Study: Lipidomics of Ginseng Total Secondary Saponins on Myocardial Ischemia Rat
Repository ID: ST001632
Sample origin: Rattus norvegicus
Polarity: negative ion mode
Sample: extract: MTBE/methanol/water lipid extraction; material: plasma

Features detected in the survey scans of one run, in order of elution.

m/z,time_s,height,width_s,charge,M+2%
680.658,845,1.5e3,5,-,-
698.418,846,1.6e3,20,-,-
747.567,847,4.5e3,47,1,-
884.722,847,3.1e3,5,-,-
720.632,847,1.4e3,8,-,-
725.510,848,2.9e3,42,-,-
852.578,849,3.0e3,16,-,-
1012.778,850,4.1e3,8,1,-
779.520,851,3.8e3,52,-,-
879.597,851,3.6e3,13,-,-
696.652,852,7.2e3,5,-,-
828.573,852,3.8e3,36,-,-
832.597,852,2.4e3,16,-,-
923.586,852,2.2e3,14,-,-
783.500,852,1.7e3,12,-,-
920.489,852,1.5e3,5,-,-
873.466,852,1.2e3,7,-,-
1099.236,853,2.0e3,5,-,-
857.614,853,1.4e3,8,-,-
740.678,854,5.5e3,8,-,-
747.661,854,2.4e3,8,-,-
740.474,854,1.3e3,10,-,-
662.647,856,7.3e3,5,1,-
762.522,856,4.0e3,25,-,-
805.581,856,3.1e3,69,-,-
820.566,856,2.1e3,9,-,-
742.540,856,1.5e3,11,-,-
730.649,856,1.4e3,8,-,-
856.666,856,1.2e3,7,-,-
856.597,857,3.3e3,13,-,-
776.639,857,2.8e3,5,-,-
871.583,857,2.2e3,32,-,-
603.391,857,1.5e3,7,-,-
859.459,859,2.0e3,8,-,-
985.751,860,7.6e3,7,1,-
802.541,860,1.0e3,7,-,-
996.766,861,3.0e3,9,-,-
1012.728,861,2.7e3,8,-,-
786.519,861,1.8e3,12,-,-
899.584,861,1.7e3,10,-,-
1011.767,862,7.1e3,5,1,-
1014.793,862,3.2e3,15,-,-
986.712,862,2.6e3,5,-,-
829.646,862,1.1e3,13,-,-
886.556,865,4.3e3,8,-,-
1015.796,865,2.1e3,12,-,-
868.475,866,1.4e3,12,-,-
843.476,869,1.4e3,16,-,-
807.475,870,2.2e3,35,-,-
785.516,871,7.0e3,72,-,-
712.639,871,3.6e3,5,1,-
783.499,871,1.8e3,8,-,-
742.540,871,1.2e3,8,-,-
964.778,872,2.3e3,8,-,-
961.710,873,2.1e3,11,-,-
858.713,873,1.8e3,8,1,-
920.488,873,1.3e3,9,-,-
885.552,874,5.9e3,69,-,-
852.500,874,5.5e3,51,1,-
775.487,874,5.3e3,49,1,-
845.493,874,3.3e3,25,-,-
842.472,874,3.1e3,31,-,-
610.419,874,2.6e3,27,-,-
793.537,874,1.6e3,16,-,-
821.567,874,1.1e3,10,-,-
776.480,875,4.1e3,31,-,-
898.580,875,3.2e3,16,-,-
988.728,875,3.0e3,10,-,-
717.568,875,9.3e2,11,-,-
719.534,876,1.7e3,9,-,-
857.614,876,1.6e3,21,-,-
817.477,876,1.4e3,11,-,-
802.506,877,3.5e3,45,-,-
828.580,877,3.0e3,32,1,-
923.586,877,2.5e3,21,-,-
895.553,877,1.3e3,14,-,-
847.584,878,1.9e3,36,-,-
750.528,878,1.7e3,20,-,-
805.478,880,6.8e3,49,1,-
1016.809,880,3.3e3,17,-,-
832.443,880,1.9e3,11,-,-
884.498,880,1.6e3,19,-,-
832.498,881,4.1e3,54,1,-
854.576,881,2.7e3,14,-,-
884.520,881,1.7e3,17,-,-
1013.781,882,2.3e3,8,-,-
899.585,882,1.6e3,17,-,-
817.516,882,1.0e3,7,-,-
830.564,882,1.0e3,20,-,-
883.495,883,3.4e3,42,-,-
985.798,883,3.1e3,5,-,-
843.552,884,1.6e3,32,-,-
858.712,885,3.2e3,10,1,-
801.453,885,1.5e3,10,-,-
828.502,886,1.8e3,31,-,-
804.564,886,1.7e3,15,-,-
928.684,887,1.2e3,11,-,-
602.388,888,1.8e3,17,-,-
941.640,888,1.4e3,8,-,-
818.473,889,2.8e3,9,-,-
